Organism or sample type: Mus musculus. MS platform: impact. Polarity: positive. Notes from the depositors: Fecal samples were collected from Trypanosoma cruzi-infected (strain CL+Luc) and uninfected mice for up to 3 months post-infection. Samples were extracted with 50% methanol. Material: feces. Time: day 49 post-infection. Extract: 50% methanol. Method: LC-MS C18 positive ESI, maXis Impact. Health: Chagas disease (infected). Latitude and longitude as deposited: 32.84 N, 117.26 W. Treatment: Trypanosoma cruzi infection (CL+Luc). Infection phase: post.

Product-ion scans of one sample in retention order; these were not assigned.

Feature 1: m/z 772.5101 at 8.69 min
87.0481=1.8
99.0863=2.8
103.0436=2.4
108.0901=1.1
115.0804=1.5
117.0957=7.5
157.1252=3.3
172.0961=1.2
175.1365=7.3
176.1406=1.4
186.1275=4.1
205.1118=1.5
215.1472=1.6
233.1785=3.9
255.1622=1.1
303.1397=1.3
313.2036=2.1
331.2137=1.6
371.2454=1.6
389.2520=3.2
419.2234=1.7
447.2925=3.5
477.2684=2.3
505.3357=2.7
535.3057=1.7
563.3766=1.6
593.3484=2.5
621.4131=1.4
651.3966=3.6
652.3979=1.5
709.4311=2.4
710.4349=1.6
737.4990=1.6
767.4805=2.4
768.4932=1.4
772.5090=100.0

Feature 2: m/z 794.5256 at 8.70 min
99.0846=1.8
103.0442=3.5
115.0811=2.9
117.0959=10.2
133.0907=1.2
147.0694=1.2
157.1103=2.4
157.1267=3.4
165.0884=1.6
175.1365=5.1
186.1274=3.5
215.1493=2.7
223.1297=1.3
233.1758=4.0
291.2218=1.3
313.2009=2.0
331.2136=2.2
347.1699=1.5
371.2417=1.3
389.2559=3.2
405.2086=2.1
447.2974=3.3
463.2551=2.5
505.3347=2.3
521.2977=1.6
563.3771=1.4
579.3378=2.3
637.3839=2.1
695.4203=2.1
737.5082=1.2
753.4655=3.1
754.4722=1.4
791.5187=1.6
791.8469=1.4
792.5364=1.3
794.5243=100.0

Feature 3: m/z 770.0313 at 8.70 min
87.0495=23.7
99.0848=30.4
103.0437=26.9
108.0917=12.1
115.0800=20.0
117.0960=100.0
147.0684=17.8
157.1093=31.2
175.1370=78.4
176.1405=13.2
177.1152=15.2
186.1285=31.6
205.1082=14.9
233.1782=42.0
291.2214=14.8
303.1405=12.6
313.1983=11.3
361.1844=23.6
389.2523=30.3
390.2585=16.1
419.2268=23.8
447.2937=37.9
477.2675=14.8
505.3360=25.8
535.3143=26.6
563.3813=14.4
593.3477=32.2
621.4028=14.1
651.3954=28.2
679.4600=16.0
709.4395=34.0
710.4385=13.8
743.5070=12.0
766.5078=34.7
767.4824=51.9
768.4844=19.2

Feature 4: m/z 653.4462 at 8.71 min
87.0502=24.2
89.0652=41.1
99.0855=30.2
115.0808=29.9
117.0953=64.1
118.1002=28.2
133.0897=69.9
144.0811=42.3
157.1250=41.4
175.1370=90.4
177.1163=65.5
233.1786=32.3
313.2021=23.9
333.1931=27.3
389.2545=69.4
393.2137=33.3
429.2904=25.6
447.2972=47.4
505.3388=29.0
535.3477=28.5
579.3612=35.6
595.3735=28.5
595.4038=38.5
595.7362=73.2
600.3854=24.6
621.4352=31.1
625.3848=27.5
637.4059=24.9
650.0952=61.7
650.4262=100.0
650.7665=30.9
651.0672=26.1
651.4274=28.7

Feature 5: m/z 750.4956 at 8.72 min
81.0355=1.2
87.0486=1.2
99.0852=2.3
103.0435=2.1
115.0818=2.5
117.0961=5.7
157.1081=2.3
157.1267=2.8
161.0845=2.0
175.1377=3.9
186.1280=3.0
215.1474=1.2
233.1787=2.1
291.2183=1.1
313.1990=1.8
331.2119=1.4
371.2444=1.2
375.2020=2.0
389.2529=3.4
433.2441=2.3
447.2944=2.7
491.2871=2.3
505.3367=2.9
549.3217=2.5
550.3314=1.1
563.3763=2.1
607.3699=2.1
665.4100=2.5
723.4517=3.2
724.4548=1.5
747.4866=8.7
747.8259=8.4
748.1566=6.9
748.4872=4.1
748.8252=1.8
750.4954=100.0

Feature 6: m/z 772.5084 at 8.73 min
81.0358=1.3
81.0744=1.2
87.0489=1.7
99.0855=2.3
103.0442=1.3
115.0792=2.7
117.0955=7.0
147.0706=1.2
157.1079=3.8
157.1278=4.5
172.0933=1.8
175.1367=6.6
186.1279=5.0
201.1146=1.4
205.1101=1.3
215.1482=2.6
233.1785=4.2
273.1875=1.1
313.2014=2.1
331.2088=1.1
361.1882=1.1
389.2551=3.9
419.2269=2.9
447.2918=3.9
477.2665=1.9
505.3347=3.2
535.3126=1.7
563.3754=2.4
593.3559=3.0
594.3614=1.1
621.4189=1.5
651.3954=2.1
709.4304=2.8
767.4809=2.9
768.4918=1.3
772.5086=100.0

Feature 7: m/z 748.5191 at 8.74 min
81.0366=20.2
87.0487=14.8
99.0851=17.9
103.0439=17.6
108.0915=15.5
115.0799=29.6
117.0963=73.4
157.1084=25.8
157.1276=22.2
161.0851=25.7
175.1365=61.6
186.1267=33.4
215.1510=19.9
233.1792=46.5
255.1597=11.0
313.2020=12.1
375.2016=25.1
389.2525=36.7
390.2554=14.2
433.2440=30.2
447.2978=25.7
491.2873=28.1
505.3328=22.6
549.3254=30.8
563.3806=17.1
607.3765=22.2
608.3719=12.8
665.4083=32.1
688.4582=11.8
723.4474=28.1
724.4505=12.9
744.8477=50.7
745.1820=100.0
745.5162=67.9
745.8515=48.1
746.1833=12.1

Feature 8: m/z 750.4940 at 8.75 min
81.0366=1.2
99.0862=1.2
103.0452=1.7
115.0784=1.2
117.0956=6.7
157.1061=2.4
157.1251=3.2
161.0858=1.9
175.1363=4.4
186.1274=2.1
233.1790=2.8
331.2106=2.1
375.2004=3.2
389.2520=2.9
390.2590=1.2
433.2429=2.5
447.2929=4.4
491.2869=2.7
505.3322=1.8
549.3264=3.3
563.3837=1.7
607.3680=3.0
608.3679=1.1
621.4162=1.6
665.4037=3.3
666.4138=1.4
688.1228=1.4
723.4471=2.4
724.4576=1.5
737.5037=1.1
747.4845=6.2
747.8195=7.1
748.1501=2.8
748.4927=2.6
748.8325=1.9
750.4946=100.0

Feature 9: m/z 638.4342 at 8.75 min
87.0494=33.0
89.0661=42.7
115.0807=23.2
117.0952=100.0
133.0887=72.5
166.0937=26.0
175.1355=82.2
177.1164=36.5
313.1981=43.0
331.2120=45.4
389.2516=42.7
391.2422=27.7
397.2369=20.7
429.2834=34.2
447.2915=75.4
481.2607=27.7
484.2956=32.7
491.3120=24.3
505.3337=50.8
506.3400=22.9
513.3291=21.8
563.3773=37.9
571.3665=20.6
579.3652=24.5
580.7278=24.8
597.3513=23.4
621.4227=23.1
635.4011=49.1
635.7449=26.5
635.9135=23.2
636.4175=29.6

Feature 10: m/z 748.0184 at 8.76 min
81.0366=12.6
87.0487=9.6
99.0841=19.6
103.0455=17.3
115.0794=17.5
117.0956=72.7
133.0910=11.4
157.1086=10.2
157.1251=21.6
161.0847=12.5
175.1371=43.6
186.1275=26.3
215.1492=13.4
233.1781=30.4
313.2000=13.9
331.1983=9.8
375.2040=18.5
389.2543=23.1
433.2455=17.9
447.2914=29.3
448.3024=9.9
491.2850=16.4
505.3371=12.5
549.3328=16.9
563.3773=18.4
607.3593=11.9
621.4189=12.5
665.4154=19.4
688.4578=11.4
721.4915=14.3
723.4509=22.9
744.4981=18.3
744.8472=100.0
745.1812=92.6
745.5166=76.2
745.8515=46.2

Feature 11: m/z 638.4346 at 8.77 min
87.0493=21.1
89.0656=39.3
99.0856=40.7
115.0797=20.1
117.0963=77.9
133.0914=38.5
157.1263=22.3
175.1363=53.4
177.1158=38.8
233.1773=32.5
313.2016=25.7
331.2150=25.9
389.2523=100.0
426.2510=26.8
429.2845=21.0
447.2951=86.3
455.2788=30.7
505.3329=55.9
513.3132=24.5
539.3051=28.3
563.3878=33.0
581.0562=22.9
597.3408=44.1
598.3495=19.6
621.4133=30.7
635.0696=27.9
635.4094=26.8
636.0783=24.1

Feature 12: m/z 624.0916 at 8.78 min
87.0491=40.7
89.0645=43.2
99.0852=40.7
115.0798=31.8
117.0952=100.0
133.0898=31.9
157.1262=41.7
175.1353=63.7
177.1169=31.3
233.1799=23.3
313.1974=24.4
331.2069=38.2
371.2441=29.4
389.2507=84.3
393.2117=19.2
447.2905=75.3
448.2929=28.0
491.7991=19.8
495.2764=38.5
505.3334=46.2
506.3318=26.6
553.3223=19.2
563.3755=35.9
564.3834=21.0
611.3634=34.5
620.7369=24.0
621.0712=39.4
621.4114=46.8
622.0291=77.0

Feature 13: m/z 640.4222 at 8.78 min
99.0849=3.4
115.0789=3.2
117.0952=13.8
133.0896=8.1
166.0932=4.4
175.1372=7.6
177.1147=5.4
233.1783=3.9
313.2022=4.3
339.1963=2.9
368.2125=3.0
371.2433=4.6
389.2539=11.7
426.2538=3.5
447.2943=12.3
448.2945=3.6
481.2635=3.1
505.3334=8.6
539.3032=3.3
542.3422=4.2
563.3769=7.3
564.3779=3.0
571.3586=3.9
585.7394=4.5
597.3450=5.8
600.3759=3.4
621.4193=5.8
637.4271=4.4
637.6846=4.1
637.9318=4.8
638.0736=5.2
638.3848=3.3
638.7164=4.2
640.4185=100.0

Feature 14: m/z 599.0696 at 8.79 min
99.0836=10.0
115.0812=14.6
117.0943=20.4
157.1251=13.4
175.1357=22.5
177.1159=10.3
186.1284=12.9
233.1769=7.2
331.2091=14.0
363.1646=12.4
389.2548=25.4
421.2082=8.4
425.2509=6.3
429.2740=6.7
447.2918=16.2
448.2957=9.3
454.2646=6.8
487.3219=6.4
505.3351=12.6
512.3119=6.7
537.2960=7.0
563.3762=13.5
595.3259=9.9
595.7141=7.5
596.0580=97.5
596.3893=100.0
596.7253=54.4
596.8907=11.9
597.0578=14.6
597.3901=11.9

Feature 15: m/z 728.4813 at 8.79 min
81.0363=1.5
87.0490=1.1
99.0866=2.8
115.0801=1.6
117.0578=1.9
117.0959=8.8
133.0908=1.1
157.1087=1.9
157.1254=2.8
175.1363=6.9
186.1262=2.5
210.1210=1.2
233.1754=3.2
291.2175=1.3
313.2021=2.4
331.1749=1.2
331.2163=1.2
371.2388=1.7
389.2141=2.3
389.2510=2.8
429.2838=1.4
447.2605=4.3
447.2935=3.6
505.3057=3.1
563.3362=2.1
563.3724=2.4
621.3965=1.6
673.4479=1.1
673.7844=1.2
679.4273=2.6
680.4237=1.3
699.4748=2.6
699.9873=1.1
703.4591=1.3
703.7924=1.4
728.4813=100.0

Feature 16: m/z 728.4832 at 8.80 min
81.0365=1.3
89.0648=1.3
99.0855=2.5
115.0784=1.8
117.0585=2.1
117.0955=7.3
133.0908=1.1
157.1090=2.3
175.1004=1.0
175.1367=4.3
186.1283=2.6
215.1470=1.2
233.1797=2.4
306.2815=1.4
313.1997=1.3
331.1736=1.2
331.2116=2.3
371.2421=1.5
389.2163=2.1
389.2528=4.2
447.2597=3.0
447.2954=4.5
448.2654=1.2
505.2971=2.2
505.3324=2.4
563.3497=2.8
564.3431=1.4
621.3854=2.6
673.4460=1.2
679.4271=2.6
699.4818=2.5
699.9777=1.8
703.4552=1.2
703.7968=1.1
704.1284=1.1
728.4827=100.0

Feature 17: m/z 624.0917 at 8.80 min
81.0365=29.9
99.0858=34.5
115.0797=30.0
117.0952=100.0
133.0891=56.2
175.1351=49.0
177.1138=25.2
188.1045=24.6
233.1776=24.1
313.2012=49.0
331.2106=40.4
371.2436=24.8
389.2542=78.2
433.2718=24.9
437.2373=29.5
447.2933=92.2
448.2965=31.1
462.2827=27.1
462.7841=23.8
487.3312=21.9
491.3083=37.0
505.3362=70.8
520.3245=23.7
549.3494=36.4
553.3166=28.7
563.3735=47.5
611.3563=46.0
620.7310=21.9
621.0685=41.6
621.4188=43.7
622.0321=95.8

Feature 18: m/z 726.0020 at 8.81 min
87.0489=17.7
99.0843=17.7
108.0908=21.3
115.0797=45.7
117.0593=49.6
117.0950=100.0
157.1068=39.4
157.1270=37.9
175.1371=91.1
186.1265=25.6
215.1627=22.9
233.1793=37.4
306.2843=23.3
313.2021=22.0
331.1776=18.3
331.2108=19.0
389.2235=33.3
389.2506=46.9
447.2594=50.9
447.2966=52.9
505.3030=44.9
505.3314=53.6
563.3439=51.7
564.3417=20.6
621.3897=48.8
622.3926=22.9
679.4294=24.0
680.4412=25.3
699.4816=36.3
699.9803=23.4
703.7957=28.3
704.1326=23.0
722.4861=20.9
722.8051=19.5
723.1367=21.8
723.4706=36.4

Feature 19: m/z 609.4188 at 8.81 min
99.0850=21.4
115.0784=34.1
117.0957=100.0
133.0907=38.2
144.0809=27.8
166.0957=22.4
175.1377=90.2
177.1147=42.6
233.1776=21.3
313.2022=39.9
331.2156=21.9
371.2419=29.6
382.2264=36.7
389.2508=85.8
393.2106=41.4
405.2395=23.9
447.2924=67.5
448.2969=27.5
451.2561=22.1
469.2866=24.8
491.3198=21.8
498.3092=33.4
505.3328=43.7
563.3729=50.7
567.3300=30.4
606.0613=36.0
606.4014=53.2
606.7250=24.9

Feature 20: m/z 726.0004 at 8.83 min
87.0492=20.1
99.0854=23.1
108.0907=21.4
115.0802=40.7
117.0599=24.6
117.0948=100.0
157.1250=47.8
175.1367=83.5
186.1254=33.5
215.1307=14.2
233.1734=26.4
291.2196=17.1
306.2794=18.0
313.2014=17.6
331.1745=17.2
331.2127=23.7
371.2471=23.2
389.2231=26.8
389.2489=44.8
390.2592=15.7
447.2591=38.7
447.2971=40.1
503.3196=14.1
505.3253=42.0
506.3443=13.5
563.3558=42.7
621.3795=18.5
679.4218=46.8
699.4829=15.7
699.9780=24.6
700.4846=13.7
703.7917=25.1
722.4890=31.2
722.7908=25.5
722.9982=20.5
723.1277=21.5

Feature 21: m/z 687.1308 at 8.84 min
87.0492=47.4
89.0669=23.4
99.0858=29.4
115.0795=29.4
117.0952=100.0
133.0899=85.1
151.0856=22.1
157.1259=40.1
175.1351=71.0
177.1163=56.9
233.1780=27.3
349.1838=22.1
363.2033=23.5
389.2452=21.3
405.2435=21.1
435.2628=27.7
447.2910=22.7
469.2843=21.6
505.3328=29.1
520.3244=22.1
535.3439=29.2
553.3102=22.6
629.4140=58.0
629.7600=47.7
630.0951=47.9
653.4061=25.1
669.4134=25.0
680.4079=23.5
683.7676=46.8
684.1178=37.7
684.4466=66.9
684.7760=26.4
684.9521=21.3
685.2109=27.0
685.4218=32.7
685.4625=38.2

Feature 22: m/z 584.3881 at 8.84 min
115.0795=3.9
117.0943=6.2
133.0888=5.0
157.1082=3.1
157.1273=7.9
175.1360=5.7
233.1765=3.9
299.1414=100.0
300.1457=27.4
313.2029=6.5
331.2077=5.0
389.2459=7.9
403.2346=5.1
435.2173=3.1
447.2919=6.3
490.8112=3.2
505.3328=4.4
523.3146=3.3
581.3818=51.4
581.7183=57.7
582.0508=44.6
582.3729=28.5
582.7128=7.0
582.8666=13.2

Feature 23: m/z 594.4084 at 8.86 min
87.0474=20.0
89.0638=29.8
99.0854=19.7
115.0805=24.8
117.0960=58.3
144.0816=31.7
157.1067=21.1
175.1364=62.4
177.1152=29.4
233.1785=48.3
313.2003=38.8
331.2080=42.4
349.1769=19.7
371.2427=28.3
389.2489=86.0
407.2279=30.8
418.2527=21.3
418.7530=21.8
447.2872=100.0
448.2887=28.6
505.3340=66.9
505.8181=23.5
506.3325=26.7
523.3132=26.7
563.3709=55.1
581.3504=63.8
591.0505=22.2
591.3879=61.6
591.7241=23.3
592.1320=33.5
592.3825=36.1

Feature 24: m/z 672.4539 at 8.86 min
87.0493=3.4
89.0651=3.2
99.0853=3.4
117.0957=7.6
133.0904=5.3
157.1241=3.2
175.1363=5.8
177.1161=4.5
233.1787=3.4
447.2961=3.2
579.3694=3.2
609.3841=3.3
614.7479=4.7
615.0872=3.4
615.4196=3.4
669.0978=6.1
669.4443=22.3
669.7667=4.9
669.9491=11.8
670.0965=3.2
670.4554=100.0

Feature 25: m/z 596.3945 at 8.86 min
89.0640=3.2
99.0858=4.0
117.0951=11.1
133.0921=5.0
157.1257=4.2
175.1368=6.8
233.1764=3.6
313.2000=5.0
331.2137=6.6
349.1875=6.2
360.2168=5.3
371.2383=5.6
389.2500=16.1
407.2284=5.3
445.2724=3.9
447.2946=17.2
476.2983=4.9
505.3344=11.2
506.3358=3.3
563.3690=8.1
564.3766=3.2
581.3498=8.8
593.7095=4.0
594.0350=3.7
594.3847=5.4
596.3930=100.0

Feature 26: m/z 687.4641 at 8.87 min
87.0492=31.8
89.0652=34.6
99.0852=77.7
108.0909=30.9
115.0811=57.7
117.0954=100.0
133.0904=99.0
151.0866=24.1
157.1231=51.3
166.0941=42.9
175.1361=95.8
177.1144=65.2
233.1757=30.3
313.2004=29.9
389.2526=52.4
393.2068=25.4
419.2647=24.9
435.2529=25.4
437.2420=29.1
447.2920=60.8
479.2906=26.2
505.3329=35.5
521.3325=32.6
563.3757=54.0
565.3646=24.3
607.3907=25.2
621.4173=27.6
623.3974=26.2
627.3547=29.9
629.4244=74.0
629.7581=54.2
630.0931=76.3
669.4050=32.8
679.4535=25.2
684.4314=46.8
685.4553=49.5

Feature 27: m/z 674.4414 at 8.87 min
87.0492=4.5
89.0661=8.6
115.0789=4.5
117.0954=14.1
133.0906=12.3
144.0807=4.7
151.0895=4.8
157.1283=7.6
166.0927=7.7
177.1172=9.4
191.1322=4.0
221.1441=3.9
233.1781=5.8
377.2143=4.3
389.2514=5.2
393.2054=4.6
405.2422=4.0
433.2589=4.2
447.2988=5.9
463.2897=4.1
491.3107=4.8
505.3347=6.1
565.3539=5.6
614.7482=5.5
619.4087=4.6
621.4183=5.0
641.4334=4.8
653.4128=4.1
670.4500=7.7
670.9590=49.4
671.4598=37.4
671.9597=12.6
672.4068=6.2
672.4575=8.0
672.7452=11.4
674.4422=100.0

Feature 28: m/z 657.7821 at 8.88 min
87.0493=27.9
89.0650=42.4
99.0863=46.6
115.0791=52.4
117.0953=94.4
133.0900=100.0
157.1247=54.1
166.0968=44.4
175.1380=57.3
177.1175=56.5
313.2003=28.0
347.2027=25.9
371.2423=28.9
447.2933=48.9
461.2754=21.1
463.2904=24.4
477.3032=23.5
505.3368=40.3
507.3190=31.7
565.3521=25.9
593.3857=27.9
595.3699=25.1
600.0756=37.2
600.4055=29.6
623.3966=30.4
653.4102=25.2
654.7628=76.3
655.0914=95.4
655.4288=56.5
655.7639=25.3

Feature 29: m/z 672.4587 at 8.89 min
87.0501=4.1
89.0641=5.3
99.0859=4.8
115.0816=5.1
117.0959=17.0
133.0912=8.6
157.1253=4.3
175.1357=9.9
177.1165=5.8
188.1077=3.4
233.1763=4.6
361.2192=5.2
389.2502=5.2
447.2929=7.4
449.2688=4.0
477.2999=5.1
505.3344=7.5
525.2985=3.2
535.3416=4.4
579.3731=4.1
609.3865=3.2
614.7529=3.1
615.0823=6.3
615.4217=5.1
621.4216=4.5
623.4013=3.8
625.3924=4.6
641.3757=3.6
651.4236=3.6
653.4088=4.2
665.4263=3.3
669.0963=6.9
669.4469=24.0
669.7698=7.1
669.9543=12.0
670.4570=100.0

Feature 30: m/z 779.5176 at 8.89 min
87.0503=1.9
99.0858=3.5
103.0439=2.3
115.0794=1.9
117.0960=8.4
133.0897=1.4
157.1081=3.5
157.1293=3.3
175.1365=7.1
177.1199=2.0
179.1025=1.5
186.1285=4.0
215.1482=1.7
233.1776=4.8
291.2201=1.4
313.1980=1.4
317.1609=1.5
331.2119=2.9
371.2396=1.4
375.2019=2.1
389.2519=3.6
433.2449=3.7
447.2950=5.6
448.3004=1.9
491.2859=3.2
505.3332=3.4
549.3320=2.3
563.3793=2.7
607.3679=2.6
621.4195=1.4
665.4133=3.3
679.4589=1.4
723.4501=2.6
724.4537=1.3
750.5070=1.4
779.5178=100.0

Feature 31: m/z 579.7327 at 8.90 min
87.0505=39.1
115.0794=18.7
117.0956=69.5
133.0909=32.2
157.1059=23.4
175.1390=30.5
177.1188=25.1
186.1296=14.0
233.1786=23.7
299.1417=89.4
313.2037=21.5
331.2114=24.0
351.2292=16.5
363.2022=31.9
371.2401=33.5
389.2514=100.0
390.2618=20.9
396.7489=23.7
409.2682=19.3
421.2434=29.2
429.2773=17.6
447.2953=65.8
448.2639=15.3
448.2997=18.6
454.2844=19.2
461.2767=19.3
479.2807=25.5
503.3180=14.3
505.3388=52.9
537.3282=14.7
563.3843=29.8
576.3722=24.8
577.3539=26.1

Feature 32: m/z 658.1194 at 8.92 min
87.0489=33.3
89.0659=43.1
99.0844=26.9
115.0810=22.8
117.0957=100.0
133.0900=69.0
157.1278=25.1
175.1371=71.3
177.1171=44.4
233.1772=47.9
255.1615=22.3
389.2505=47.5
405.2468=25.2
433.2803=21.7
447.2941=77.4
448.2964=27.1
481.2565=23.9
491.3097=25.5
505.3357=54.6
513.8162=22.4
521.3282=21.6
563.3784=48.3
600.4030=28.7
621.4177=36.1
651.4197=27.8
654.7590=43.4
655.1013=48.0
655.3873=25.1
655.4373=39.3
656.4048=34.5

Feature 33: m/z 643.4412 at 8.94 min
87.0506=38.2
89.0649=26.3
99.0863=37.0
115.0823=35.5
117.0951=100.0
133.0895=69.0
157.1094=30.7
157.1246=46.3
175.1351=80.0
177.1156=36.5
233.1761=42.4
313.2032=25.4
331.2148=38.8
371.2396=25.1
375.2191=22.2
389.2473=40.1
405.2519=23.4
437.2333=33.3
447.2937=80.6
491.3106=25.5
505.3327=49.4
521.3292=33.6
549.3595=34.6
563.3740=28.1
593.3953=22.1
607.3936=22.0
609.3851=32.7
611.3585=25.6
621.4223=33.9
623.4028=23.7
640.0873=26.1
640.4171=75.2
640.7539=29.3
641.4321=27.8

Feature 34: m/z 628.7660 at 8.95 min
87.0498=21.5
99.0848=37.8
103.0434=19.6
108.0901=19.3
115.0808=31.2
117.0960=100.0
133.0897=49.1
144.0810=22.8
157.1265=27.9
175.1370=58.8
177.1163=30.0
233.1766=29.6
313.1998=23.4
331.1049=60.4
331.2142=18.6
332.1114=22.1
338.0942=18.9
343.1038=29.3
389.2481=45.0
419.2680=21.3
447.2926=50.1
505.3363=26.2
563.3755=26.2
579.3683=19.8
621.4163=36.2
625.4061=41.9
625.7456=55.4
626.0732=48.6
626.4130=25.8

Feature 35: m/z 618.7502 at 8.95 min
87.0493=5.9
89.0662=4.9
99.0848=8.3
103.0448=6.4
115.0806=6.8
117.0959=21.9
131.0751=5.6
157.1078=7.1
157.1256=9.9
175.1380=17.7
233.1767=7.9
313.2000=9.9
331.2101=9.9
363.1616=5.6
371.2401=11.3
389.2530=21.8
421.2118=6.4
447.2943=20.1
448.2985=5.0
479.2527=7.5
505.3374=11.3
506.3419=5.2
512.3099=5.0
512.8226=5.4
541.3437=5.3
563.3760=12.7
615.4057=83.4
615.7406=100.0
616.0767=58.2
616.4124=31.0

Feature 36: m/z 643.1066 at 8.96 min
87.0505=29.3
89.0649=37.6
99.0838=39.3
115.0797=38.0
117.0951=98.5
133.0907=66.0
157.1268=27.8
175.1365=63.9
177.1151=43.7
233.1768=43.7
313.1995=29.2
331.2122=33.2
333.1912=20.0
371.2404=31.0
389.2522=84.3
404.2427=22.3
433.2695=21.4
437.2357=34.7
447.2946=100.0
491.3068=33.3
505.3378=44.7
506.3417=24.7
549.3591=23.0
553.3196=26.7
563.3737=47.9
564.3832=24.0
607.3932=24.2
611.3597=31.8
621.4245=33.9
639.7458=37.3
639.9106=19.7
640.0863=43.7
640.4231=19.9

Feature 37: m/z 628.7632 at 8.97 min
89.0641=33.4
99.0853=49.4
108.0916=31.0
115.0789=31.8
117.0953=100.0
133.0884=37.6
144.0827=30.9
157.1278=43.3
175.1368=90.6
177.1148=50.5
186.1284=29.6
233.1803=49.4
313.2018=43.9
331.1066=87.6
371.2333=27.6
377.2214=25.2
389.2520=72.7
447.2930=98.7
451.2522=27.6
498.3111=28.1
505.3337=60.2
509.2935=30.4
563.3733=68.7
567.3397=34.5
621.4252=26.3
625.4048=66.5
625.7408=61.6
626.0774=43.3
626.4006=37.9
626.6773=25.9

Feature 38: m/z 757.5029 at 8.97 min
81.0363=1.4
99.0859=4.5
115.0806=1.9
117.0592=3.8
117.0955=7.4
157.1051=2.3
157.1269=3.0
175.1020=1.5
175.1366=6.7
176.1423=1.6
186.1286=4.9
215.1483=3.1
233.1784=4.8
234.1806=1.4
313.1996=2.2
331.2081=2.2
371.2390=1.4
387.2375=1.4
389.2146=1.8
389.2545=5.3
447.2608=3.7
447.2955=5.5
448.3020=2.3
467.3065=1.5
496.3343=1.7
505.3315=3.7
563.3724=3.5
564.3393=1.5
564.3704=1.5
621.3838=3.1
679.4258=3.7
680.4333=2.0
737.4835=3.8
737.8156=1.7
738.4775=1.8
757.5020=100.0

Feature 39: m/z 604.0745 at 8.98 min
87.0493=21.2
89.0653=13.3
99.0834=12.3
115.0778=15.5
117.0961=28.3
133.0883=16.0
157.1271=17.0
175.1365=15.4
233.1757=12.2
313.1978=25.5
319.1404=16.9
331.2148=13.4
371.2387=11.7
377.1815=20.4
389.2537=26.7
403.2360=11.5
432.2539=11.9
447.2925=33.7
448.2957=10.0
461.2735=8.7
493.2604=13.3
505.3342=31.4
563.3733=24.7
577.3566=11.0
586.0531=17.6
600.7301=100.0
601.0632=94.9
601.4021=55.6
601.7323=32.5

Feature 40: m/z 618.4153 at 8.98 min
87.0494=5.2
115.0810=5.2
117.0958=10.3
133.0898=5.7
157.1277=5.6
175.1352=12.5
177.1150=5.4
233.1800=5.3
313.2000=5.1
331.2141=4.1
349.1855=3.4
363.1671=3.4
367.2164=3.4
371.2430=3.9
389.2522=11.4
421.2078=3.7
447.2979=8.7
505.3343=7.9
541.3289=3.5
563.3781=3.5
564.3820=3.8
567.3345=3.3
595.3307=3.2
615.0633=3.0
615.3206=3.4
615.4071=100.0
615.7396=95.2
616.0740=51.1
616.4091=22.7
616.7404=9.7
